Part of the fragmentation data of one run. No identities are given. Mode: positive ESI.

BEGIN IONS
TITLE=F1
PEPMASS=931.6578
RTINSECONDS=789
277.1082 11
278.1039 7
283.1813 7
287.0897 6
295.1170 6
305.0997 28
323.1121 37
324.1183 7
453.2481 6
565.2875 14
595.2921 23
596.3004 10
609.2602 6
654.3069 30
655.3140 26
656.3165 20
820.5161 6
844.5670 7
869.6908 9
871.6207 14
872.6218 8
927.6747 9
927.7383 6
928.6880 18
929.6282 14
929.6836 18
929.8473 6
931.6495 100
END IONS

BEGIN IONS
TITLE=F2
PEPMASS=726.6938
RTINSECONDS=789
105.0715 3
118.0656 3
121.0622 6
122.0968 10
123.0909 3
123.1191 4
145.1433 3
214.0704 3
311.1069 3
311.3003 4
368.3429 3
401.4254 3
608.6145 3
609.6022 3
643.9611 3
656.6130 4
657.6027 3
722.6602 11
722.7083 19
723.0867 3
723.5093 3
723.6614 18
723.7105 14
724.4354 4
724.5377 3
724.6720 35
725.0605 3
726.6887 100
END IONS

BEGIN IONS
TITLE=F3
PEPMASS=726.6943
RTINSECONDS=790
105.0714 4
109.0993 4
122.0957 8
137.1319 3
159.1206 3
160.0765 5
202.1159 3
225.1756 3
294.3156 3
377.1580 3
441.3801 3
455.3332 3
608.6076 5
619.6177 3
638.6415 3
645.4377 3
654.6075 3
656.6079 3
681.5414 3
683.6334 4
722.6596 14
722.7034 20
723.4557 4
723.6508 26
724.5010 4
724.5491 7
724.6618 33
726.6869 100
END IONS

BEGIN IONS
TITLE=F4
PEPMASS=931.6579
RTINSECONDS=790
259.0932 9
277.1057 12
291.2020 6
305.1010 31
306.0964 6
323.1161 39
544.9622 6
565.2792 19
566.2883 7
595.2911 18
624.2921 8
654.2993 11
655.3084 29
656.3121 20
657.3187 11
759.5035 10
811.5861 6
820.5273 6
869.6325 11
871.6240 14
872.6174 6
927.6988 7
927.7967 6
928.6837 33
928.7731 6
929.6794 26
929.8147 8
931.6464 100
END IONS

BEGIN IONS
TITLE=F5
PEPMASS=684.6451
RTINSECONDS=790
105.0710 8
109.1055 4
136.1276 4
144.0804 9
160.0791 3
206.1523 4
218.1978 3
283.2638 3
363.2919 3
539.5335 3
540.5444 4
541.5579 5
543.5484 4
575.5342 3
580.4747 3
604.3521 6
617.5414 3
641.6130 3
680.5760 5
680.6258 6
680.6728 6
681.4645 4
681.5297 10
681.6042 45
682.5215 7
682.6185 54
682.8743 3
684.6400 100
END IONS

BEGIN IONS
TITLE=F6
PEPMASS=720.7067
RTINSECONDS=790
103.0754 4
144.0818 3
211.0952 4
274.1833 3
337.0909 4
365.0859 5
392.2948 4
496.4548 3
502.3926 3
508.4919 3
538.5123 4
610.5527 3
618.5532 3
648.6020 3
649.6023 3
652.6500 3
677.4882 5
677.5786 3
716.6209 4
716.6710 8
717.4952 5
717.5179 5
717.6733 21
718.4938 6
718.6842 100
720.6964 80
END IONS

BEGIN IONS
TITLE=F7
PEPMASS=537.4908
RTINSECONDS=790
125.0284 12
243.2236 12
243.2577 12
282.8463 14
283.2951 9
453.7765 9
469.4672 14
470.4608 17
491.2468 8
494.4160 10
495.1685 13
521.5299 9
534.5046 27
535.4663 100
535.6050 11
END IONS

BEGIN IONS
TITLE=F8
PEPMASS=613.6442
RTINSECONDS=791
103.0738 5
105.0699 5
124.0940 4
147.1168 5
173.1333 4
264.1833 4
293.1295 5
297.2023 4
384.3488 6
420.4933 5
458.3369 4
512.0968 5
539.2556 5
541.5445 8
544.4855 7
547.4717 8
548.4772 5
553.0891 5
601.5423 4
610.4611 5
610.5334 11
610.6314 49
611.2822 8
611.4884 14
611.5350 6
611.6251 100
611.7181 4
613.6389 72
END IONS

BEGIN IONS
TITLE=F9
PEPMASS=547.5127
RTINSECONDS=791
91.0539 92
165.0945 70
166.1302 50
264.2658 36
294.3156 34
310.3092 39
502.4354 32
530.4844 31
544.5483 100
545.3667 62
545.4068 54
545.5032 72
545.5601 50
END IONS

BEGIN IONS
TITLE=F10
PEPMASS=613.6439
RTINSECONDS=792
105.0706 12
106.0725 6
153.0557 8
216.1641 8
270.2728 5
340.3159 6
540.5504 9
594.5316 7
609.6238 6
610.4341 10
610.5532 6
610.6213 43
611.5300 7
611.6187 100
END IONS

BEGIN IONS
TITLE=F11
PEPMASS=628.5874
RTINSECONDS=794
105.0786 5
147.1194 6
235.1717 5
262.2510 7
265.2159 7
271.1525 3
273.2104 5
278.1879 5
456.4804 5
555.5038 4
557.4812 5
558.5049 16
560.5156 7
592.5314 5
624.6468 3
625.5652 4
625.6329 15
626.5656 31
626.6428 13
628.5790 100
END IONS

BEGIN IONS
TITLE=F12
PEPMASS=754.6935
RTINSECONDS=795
135.1180 7
195.1305 7
264.2688 6
274.1414 9
276.1604 7
302.1437 6
322.3083 10
327.2615 7
345.3387 8
392.3169 7
403.3323 7
483.3651 6
635.6358 8
636.6309 9
651.6431 5
711.3663 5
739.7077 5
750.5886 5
750.6685 10
751.5361 11
751.6570 14
752.5370 12
752.6688 41
754.6832 100
END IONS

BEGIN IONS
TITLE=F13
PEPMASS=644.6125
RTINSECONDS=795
105.0697 12
109.0985 4
124.0862 5
131.0851 5
142.9389 4
204.1376 7
245.2131 5
253.2062 5
262.2543 11
264.2645 12
276.1226 4
294.1357 16
306.2744 5
369.3568 6
571.5751 5
574.4886 5
605.3534 4
612.5919 4
630.6131 10
631.6203 5
640.5880 4
641.4020 4
641.4921 6
641.5867 9
641.6371 13
642.5064 6
642.5948 100
644.6074 82
END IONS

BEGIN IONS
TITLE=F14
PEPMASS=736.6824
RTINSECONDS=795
105.0694 6
250.1300 9
251.1380 8
372.3307 7
618.6008 8
730.4048 5
732.6457 6
732.6998 13
733.5564 6
733.6484 14
734.3367 6
734.4832 5
734.5533 8
734.6634 78
736.6738 100
END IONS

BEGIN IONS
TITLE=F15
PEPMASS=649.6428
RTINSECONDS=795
86.1226 6
147.1207 9
150.0917 7
181.0493 7
202.1232 10
204.1389 23
230.1482 6
248.1320 8
262.2531 22
263.2557 9
264.2683 8
276.1236 30
277.1190 10
294.1330 26
295.1346 7
296.1348 8
406.2549 7
426.4044 6
580.5721 6
630.6159 21
631.6367 9
645.6126 8
646.5357 6
646.6127 44
647.4443 20
647.5472 6
647.6198 100
649.6390 58
END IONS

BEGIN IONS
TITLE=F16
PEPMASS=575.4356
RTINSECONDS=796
105.0719 1
115.0825 1
194.1654 1
221.0421 1
239.0515 1
271.1583 1
297.2618 1
328.2309 1
333.1751 1
351.1793 7
352.1837 2
357.3239 1
463.2241 1
463.3039 15
464.3055 5
465.3116 1
502.5352 1
506.4781 1
507.4770 1
508.4922 1
572.2628 1
572.5149 1
572.5969 1
573.4013 2
573.4659 1
573.5308 1
573.6064 5
575.4296 100
END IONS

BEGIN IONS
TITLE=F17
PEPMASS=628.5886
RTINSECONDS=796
95.0828 1
105.0723 2
160.0744 2
177.1639 1
428.4301 2
524.5112 2
554.5317 1
557.4825 2
557.5671 2
558.5040 7
559.5104 5
560.3930 2
560.5164 6
561.5236 2
583.5293 1
609.4355 2
624.6399 1
624.9324 1
625.2770 1
625.3419 2
625.4352 1
625.5491 4
625.6401 7
626.3913 1
626.4517 1
626.5672 27
626.6321 11
628.5824 100
END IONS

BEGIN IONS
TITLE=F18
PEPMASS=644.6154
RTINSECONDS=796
94.0664 3
105.0722 4
197.0749 3
218.1210 3
220.1317 3
229.1903 3
249.1440 3
262.2504 6
264.2665 4
276.1218 8
280.2611 3
294.1348 5
424.3903 4
474.4656 3
519.3069 3
538.5441 3
574.4957 5
575.5130 3
630.6180 5
631.6212 3
640.5687 3
640.6166 3
641.3198 6
641.5879 10
641.6786 8
642.3380 4
642.5974 86
644.6088 100
END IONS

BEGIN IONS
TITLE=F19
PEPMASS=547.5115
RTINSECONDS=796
105.0691 5
121.1009 5
135.1207 6
141.0706 7
149.1398 6
165.0889 8
194.1916 5
222.1843 6
271.2339 5
292.3143 5
293.2956 4
299.2773 5
320.2940 23
321.3036 9
411.3882 5
475.5079 9
502.5098 6
530.4821 4
531.5184 5
544.3901 5
544.4352 8
544.5144 9
544.5837 7
545.3600 14
545.5095 28
547.5070 100
END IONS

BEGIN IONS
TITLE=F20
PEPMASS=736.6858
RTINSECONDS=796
105.0376 2
146.1213 2
160.0771 5
195.1198 2
221.0858 2
234.1151 2
251.1329 5
276.2602 2
279.1390 2
283.2589 2
398.3813 2
458.3770 2
552.5496 3
583.8052 2
589.8708 3
594.5896 2
595.6010 3
620.5971 2
633.5479 2
636.6041 3
693.6376 2
732.6491 9
733.4803 3
733.5400 5
733.6519 10
734.4418 3
734.6624 50
736.6778 100
END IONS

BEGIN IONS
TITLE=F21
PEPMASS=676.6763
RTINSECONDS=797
100.1370 4
105.0725 5
127.1191 3
139.1145 4
240.0866 3
245.1969 4
390.2800 4
424.3810 3
426.4109 3
428.4287 3
452.4234 5
454.4411 3
532.4860 4
538.5375 3
560.5154 4
571.4828 4
574.5821 4
603.5063 4
634.5475 3
668.6586 3
672.3984 3
672.6476 7
673.5250 6
673.6397 52
673.8992 3
674.4505 4
674.6528 66
676.6703 100
END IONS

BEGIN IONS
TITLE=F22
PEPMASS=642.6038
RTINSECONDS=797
105.0707 6
144.0860 2
146.1180 3
183.1201 2
189.0768 2
223.0715 2
272.2158 2
308.3495 2
362.3337 2
386.3022 2
507.4781 2
535.4957 2
570.6224 2
572.4941 2
574.4983 3
576.5047 4
586.5370 2
597.5756 3
638.5607 3
638.6359 3
639.4177 2
639.4879 2
639.5643 16
639.6546 8
640.4133 2
640.5786 20
640.6509 7
642.5969 100
END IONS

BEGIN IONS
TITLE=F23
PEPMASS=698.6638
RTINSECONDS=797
105.0682 5
109.0685 3
118.0680 3
160.0741 6
245.2092 3
266.2474 3
276.2659 2
358.2153 3
378.3189 3
424.4060 2
452.4148 2
498.5190 2
587.9608 2
631.6098 3
656.5639 4
659.4139 2
661.4326 3
671.5684 2
682.5203 3
694.6465 7
695.5414 6
695.6211 25
696.4459 3
696.5459 5
696.6389 75
696.8158 2
696.9374 2
698.6595 100
END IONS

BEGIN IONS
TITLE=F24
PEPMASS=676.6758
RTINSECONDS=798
113.0992 4
122.0978 4
144.0831 3
161.1354 4
171.0639 4
245.1992 4
424.3899 6
425.3975 3
428.4380 3
433.2198 7
452.4224 7
454.4371 3
563.3526 6
564.3450 4
574.5217 5
602.5253 4
604.5841 3
606.6050 6
657.6302 4
672.6407 6
672.7048 5
673.4811 4
673.6392 38
674.4421 3
674.4915 4
674.6517 54
674.8937 4
676.6722 100
END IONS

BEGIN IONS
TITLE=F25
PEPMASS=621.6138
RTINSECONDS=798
105.0703 5
125.1353 4
133.1043 4
135.1252 6
173.1145 5
251.0845 5
311.2953 4
329.3054 5
382.3153 5
398.3778 5
425.3940 4
442.4443 4
517.5379 4
549.4850 4
550.5208 6
551.5424 6
552.5439 7
577.5246 4
605.5785 4
617.5397 5
617.5808 7
618.4244 8
618.5929 69
619.2166 5
619.4083 7
619.4897 6
619.5963 69
621.6097 100
END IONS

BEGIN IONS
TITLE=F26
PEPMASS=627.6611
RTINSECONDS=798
105.0687 5
133.1018 5
171.1836 6
230.1698 6
262.1678 6
311.2938 5
323.2737 5
357.3350 7
387.3779 7
514.5066 5
555.5364 5
558.4996 21
559.5039 15
560.5192 19
561.5175 6
584.4799 5
606.6624 5
607.4574 4
608.4418 7
608.6037 9
624.5438 21
624.6355 38
625.4454 12
625.5076 5
625.5562 16
625.6434 33
626.1358 8
627.6530 100
END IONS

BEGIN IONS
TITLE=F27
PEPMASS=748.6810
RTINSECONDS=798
105.0728 8
122.0975 12
146.1170 9
237.1434 10
242.1938 9
263.1379 10
341.2951 29
342.2991 17
420.3684 11
572.5576 8
606.5919 10
619.9603 8
621.5801 9
632.5956 9
634.6238 18
638.5777 10
706.5685 10
711.3907 8
744.5926 11
744.6959 38
744.7625 14
745.5311 11
745.6397 23
745.7006 47
746.5035 21
746.5679 18
746.6667 79
746.7162 100
END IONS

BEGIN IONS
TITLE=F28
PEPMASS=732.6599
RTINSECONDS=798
105.0689 9
146.1186 66
279.1387 12
280.1372 5
289.2602 5
335.2784 4
366.2662 6
391.2593 20
392.2560 10
409.2661 8
426.4182 5
458.3894 5
478.3502 5
500.4285 6
521.3899 9
550.5450 6
586.5155 5
634.5989 9
660.4706 5
728.6849 27
728.6994 32
729.3917 5
729.5625 16
729.6831 31
730.4403 9
730.5157 7
730.6697 37
732.6531 100
END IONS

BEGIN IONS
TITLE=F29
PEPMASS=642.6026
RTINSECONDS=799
93.0561 3
105.0705 7
107.0876 2
123.1190 4
142.9348 2
150.0965 3
160.0736 2
234.1935 3
295.3214 2
418.4426 2
450.4059 2
498.4953 2
501.5087 2
545.3607 2
553.3048 3
557.5304 2
572.4791 2
574.4902 4
598.5475 2
638.5848 7
638.6313 3
639.5721 21
639.6462 7
640.3994 3
640.5779 33
640.7366 2
642.5958 100
END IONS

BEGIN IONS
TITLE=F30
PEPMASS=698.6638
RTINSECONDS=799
105.0695 6
118.0621 2
144.0865 2
146.1176 2
202.1205 3
208.1189 2
249.1133 2
284.2191 2
302.0392 2
325.2820 2
370.2114 2
403.0285 2
443.1517 2
551.5363 2
553.5399 3
557.5008 2
592.5703 2
630.5961 3
632.6263 2
657.5844 2
694.5485 2
694.6425 3
694.6870 3
695.4529 2
695.6256 21
696.5699 6
696.6389 50
698.6564 100
END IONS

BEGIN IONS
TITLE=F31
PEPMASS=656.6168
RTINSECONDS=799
95.0883 2
105.0665 6
106.0760 2
160.0731 2
211.1319 2
222.1955 2
231.2046 2
311.2944 2
428.4240 3
429.4270 3
430.4353 3
456.4626 2
512.5214 2
530.3833 2
578.3174 2
586.5285 3
588.5290 3
589.5103 2
638.5629 2
652.6486 4
653.5771 19
653.6476 9
653.9178 2
654.4382 2
654.5912 30
654.6507 17
655.0490 2
656.6097 100
END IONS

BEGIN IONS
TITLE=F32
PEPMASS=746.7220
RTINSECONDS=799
79.9100 4
105.0722 4
121.0774 4
135.1179 4
146.1143 6
160.0739 5
162.1312 5
191.1796 3
242.1888 7
336.9306 4
341.2947 14
342.2950 4
430.4497 4
495.4235 4
558.7964 4
618.5543 4
619.5619 3
634.4440 3
641.6512 5
665.5256 3
709.3994 6
742.6835 18
743.6823 15
744.5467 5
744.5624 9
744.6180 22
744.6923 38
746.7136 100
END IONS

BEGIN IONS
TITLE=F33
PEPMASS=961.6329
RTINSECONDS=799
146.1272 7
183.1142 7
269.1548 6
275.1261 6
285.1132 10
303.1184 16
321.1315 10
331.1139 9
337.1497 7
349.1269 28
350.1259 6
367.1353 21
370.1653 6
388.1779 5
406.1909 12
407.1848 14
423.2003 6
536.3200 7
614.3658 6
898.6439 7
899.6414 6
900.6423 6
901.6006 12
902.6278 8
957.8221 6
958.6540 64
959.6589 45
961.6232 100
END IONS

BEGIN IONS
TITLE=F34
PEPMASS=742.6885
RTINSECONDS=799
122.0994 8
160.0710 4
193.1147 5
211.0904 5
271.2119 5
312.2831 4
335.2353 5
363.2502 3
368.3262 3
435.2162 7
502.3881 6
536.5503 6
540.5468 3
548.4763 3
575.4219 4
622.6262 4
633.4078 5
661.4897 7
662.4454 4
677.6019 5
738.4587 7
738.6840 20
738.7961 5
739.6652 25
739.6814 22
740.1552 4
740.6665 60
742.6793 100
END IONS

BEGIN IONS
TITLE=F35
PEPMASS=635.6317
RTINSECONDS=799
97.1057 6
105.0698 8
191.1064 6
283.2622 4
329.2985 5
408.3088 4
410.3829 4
412.3999 8
426.4101 8
427.4116 4
428.4204 6
429.4312 7
528.5508 6
533.4800 5
561.5552 4
563.5161 4
566.5693 7
587.3663 4
588.5337 4
619.5592 5
621.5145 6
631.5944 11
632.5395 6
632.6048 94
633.4346 10
633.5161 9
633.6100 91
635.6223 100
END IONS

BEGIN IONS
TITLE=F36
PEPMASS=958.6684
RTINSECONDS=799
138.1049 6
146.1177 8
238.1423 7
239.0669 6
285.1826 6
303.1205 7
321.1300 8
331.1234 8
349.1285 23
350.1333 13
367.1384 9
370.1660 6
374.2671 8
389.1873 6
405.1843 9
423.1991 5
787.5169 8
841.5875 6
896.6188 6
898.6237 11
899.6401 7
901.5969 9
902.6034 12
955.6141 6
955.7206 6
956.6328 13
956.7579 5
958.6568 100
END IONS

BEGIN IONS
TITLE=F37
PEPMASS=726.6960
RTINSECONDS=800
105.0731 2
121.0656 3
146.1169 5
160.0765 2
340.3020 3
430.4736 2
583.5669 2
606.5823 3
656.6062 4
681.6375 2
682.6398 2
722.6542 14
722.7066 13
723.6557 21
723.7125 12
724.6741 79
726.6862 100
END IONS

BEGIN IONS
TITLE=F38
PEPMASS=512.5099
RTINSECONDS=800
109.1012 11
133.1024 8
181.1546 8
200.2004 9
228.2302 18
252.2728 8
254.2789 11
256.2638 9
266.2853 37
267.2859 8
284.2915 39
285.2964 11
294.3172 17
302.3027 11
312.3274 33
323.3044 8
453.7912 10
471.7876 8
476.4896 8
477.4845 18
494.4913 100
495.1902 9
495.4958 43
496.4900 11
509.2564 8
510.2621 11
510.4875 16
512.5056 58
END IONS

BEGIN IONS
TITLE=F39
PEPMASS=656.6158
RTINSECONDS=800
103.0577 7
105.0729 6
109.1003 7
200.0670 7
266.2494 7
306.1310 9
376.2484 6
394.3336 6
428.4280 8
429.4153 18
430.4435 6
454.4422 6
485.3556 5
512.5366 9
530.3912 15
569.5387 5
585.5520 8
588.4117 6
588.5232 7
591.5500 10
652.5903 8
653.5815 33
653.6466 21
654.2905 5
654.5031 7
654.5901 100
654.6546 29
654.9536 5
END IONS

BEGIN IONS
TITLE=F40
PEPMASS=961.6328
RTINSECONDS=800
227.1014 7
275.1306 8
303.1215 18
305.0984 6
305.1267 12
321.1328 9
332.1068 8
342.1686 6
349.1260 44
360.1788 6
367.1400 16
388.1664 9
406.1872 8
407.1914 10
421.2588 6
423.2038 9
786.4967 6
789.4739 7
847.5422 7
898.6227 8
899.6398 12
901.6107 9
902.5970 9
903.6326 7
957.6460 9
958.6608 61
959.6617 45
961.6190 100
END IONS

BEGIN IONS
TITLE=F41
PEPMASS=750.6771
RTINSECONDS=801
121.0630 8
122.0947 8
144.0809 10
161.1321 7
233.0822 8
341.2914 12
344.2854 9
378.3249 8
434.3362 8
546.4932 9
550.5491 7
608.6074 8
634.6293 20
634.7238 8
636.5735 10
638.5809 7
709.3639 7
712.6080 7
746.6596 14
746.7149 33
747.5098 7
747.7067 52
748.4595 9
748.5630 11
748.6736 92
748.7275 92
748.8486 9
750.6696 100
END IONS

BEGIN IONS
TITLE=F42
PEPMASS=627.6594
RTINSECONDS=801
105.0738 7
160.0754 7
173.1399 6
176.1387 6
253.1960 6
311.2996 6
340.3538 6
428.3674 5
477.1289 6
540.4629 6
554.4946 5
558.4987 19
559.4988 7
560.3949 6
560.5179 17
561.5057 9
595.4290 9
597.4250 7
623.6163 5
624.5445 20
624.6365 45
625.1598 5
625.2980 9
625.3528 8
625.4386 10
625.5482 13
625.6370 62
627.6509 100
END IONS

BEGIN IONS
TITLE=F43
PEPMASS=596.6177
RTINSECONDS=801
112.0752 6
290.1811 7
339.3442 4
429.4052 4
506.4259 4
507.5720 6
524.5204 9
525.5181 4
526.5299 12
527.5550 7
528.5550 4
530.4678 6
536.5333 4
592.5859 5
593.5680 10
593.6708 4
593.9479 4
594.4330 6
594.4796 13
594.5336 6
594.5951 100
594.7629 4
END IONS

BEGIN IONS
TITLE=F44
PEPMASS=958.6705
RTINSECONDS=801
140.1290 28
285.1151 24
293.2075 24
303.1271 41
331.1163 45
349.1303 100
350.1318 39
358.1627 20
360.1809 34
367.1374 43
388.1764 31
404.1563 20
406.1896 57
423.2092 24
479.2556 33
526.2935 39
733.4277 20
768.5217 31
786.4991 25
898.6287 40
898.7524 30
899.6385 54
901.5965 44
902.6094 22
954.5428 28
955.6133 23
955.7350 23
956.6445 50
END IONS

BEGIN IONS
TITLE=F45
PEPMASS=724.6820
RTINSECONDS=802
118.0724 2
135.1050 2
195.0637 2
239.0577 2
257.0643 2
313.2791 2
340.1709 1
356.0270 1
440.4263 2
469.2729 2
497.3056 2
548.3944 2
608.6132 1
616.5812 2
657.6163 2
720.7025 11
721.4814 2
721.5605 3
721.5927 3
721.6436 7
721.7051 14
722.4899 3
722.5411 2
722.6578 37
722.7065 24
722.8129 2
722.9968 2
724.6735 100
END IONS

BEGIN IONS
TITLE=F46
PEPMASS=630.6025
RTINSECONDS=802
105.0715 2
160.0752 2
428.4567 2
526.5336 3
558.4968 3
559.5112 2
560.5111 7
561.5208 2
598.5566 3
626.5789 3
626.6410 2
627.5761 4
627.6567 19
628.5801 100
628.6523 14
628.8442 2
630.5961 91
END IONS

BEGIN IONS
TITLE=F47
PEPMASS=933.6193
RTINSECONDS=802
153.0543 6
186.1300 6
206.0926 5
259.0977 6
305.0999 8
323.1059 12
374.1625 8
595.2881 26
596.2857 17
597.2903 10
623.2947 6
624.2868 5
654.3011 24
655.3093 60
656.2284 5
656.3176 26
657.0839 5
657.3252 5
770.2278 6
869.6395 5
909.8002 6
929.6768 9
929.7531 6
930.6479 19
931.1500 10
931.6400 16
931.7408 10
933.6080 100
END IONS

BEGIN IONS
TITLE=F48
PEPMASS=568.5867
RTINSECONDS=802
109.1028 5
136.0582 8
140.0469 6
151.1152 8
162.1388 6
217.1624 7
246.2386 6
282.2788 5
283.2394 4
301.1812 5
310.3035 9
313.2750 20
314.2732 18
328.2695 6
434.4380 4
447.3945 6
496.4797 11
497.4872 5
498.4987 7
501.5198 4
519.5275 6
549.4901 7
550.5073 6
565.4762 7
565.5558 4
566.4891 10
566.5645 56
568.5804 100
END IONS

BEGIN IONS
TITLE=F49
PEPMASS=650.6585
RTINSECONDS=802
105.0707 8
160.0739 7
264.2680 10
290.2867 7
370.1869 6
424.4016 10
425.3932 6
426.4077 18
427.4141 16
428.4294 11
430.4327 6
543.5522 6
548.4813 6
550.5404 6
580.5867 6
593.5894 7
630.6150 8
631.6126 7
633.6119 5
646.6110 6
647.3262 5
647.4540 9
647.6242 95
648.4376 12
648.4983 6
648.5494 19
648.6347 88
650.6489 100
END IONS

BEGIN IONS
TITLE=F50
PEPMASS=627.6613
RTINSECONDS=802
105.0695 40
160.0751 21
202.0597 17
205.2007 11
318.3056 11
341.3615 14
426.4167 19
430.4481 11
440.4125 12
459.4523 11
526.0345 14
556.5010 21
557.4951 18
557.5663 13
558.5073 42
559.5068 44
559.5797 13
560.5178 37
584.5189 16
596.4404 12
608.5417 18
624.4843 18
624.5483 18
624.6377 95
625.4398 31
625.5256 23
625.5906 36
625.6414 100
END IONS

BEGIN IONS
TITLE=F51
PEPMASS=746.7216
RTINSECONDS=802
106.0733 6
144.0769 7
160.0789 5
213.0743 6
311.2568 17
311.3067 6
312.2546 6
313.2713 10
314.2767 5
341.2918 11
342.2920 6
371.3603 7
495.2980 17
497.3117 25
535.2935 5
549.4842 10
567.4913 5
567.5751 5
608.6107 10
633.4332 9
661.4302 6
709.3948 7
742.6812 18
743.6009 6
743.6873 55
744.5839 11
744.6935 67
746.7109 100
END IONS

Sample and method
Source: Cyanobacteria
Acquired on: maXis
Preparation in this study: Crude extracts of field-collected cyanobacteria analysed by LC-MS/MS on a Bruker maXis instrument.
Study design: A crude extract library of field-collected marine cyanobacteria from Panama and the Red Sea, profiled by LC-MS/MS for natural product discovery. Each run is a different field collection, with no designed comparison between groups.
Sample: material: field-collected marine cyanobacteria crude extract; method: maXis LC-MS/MS
Data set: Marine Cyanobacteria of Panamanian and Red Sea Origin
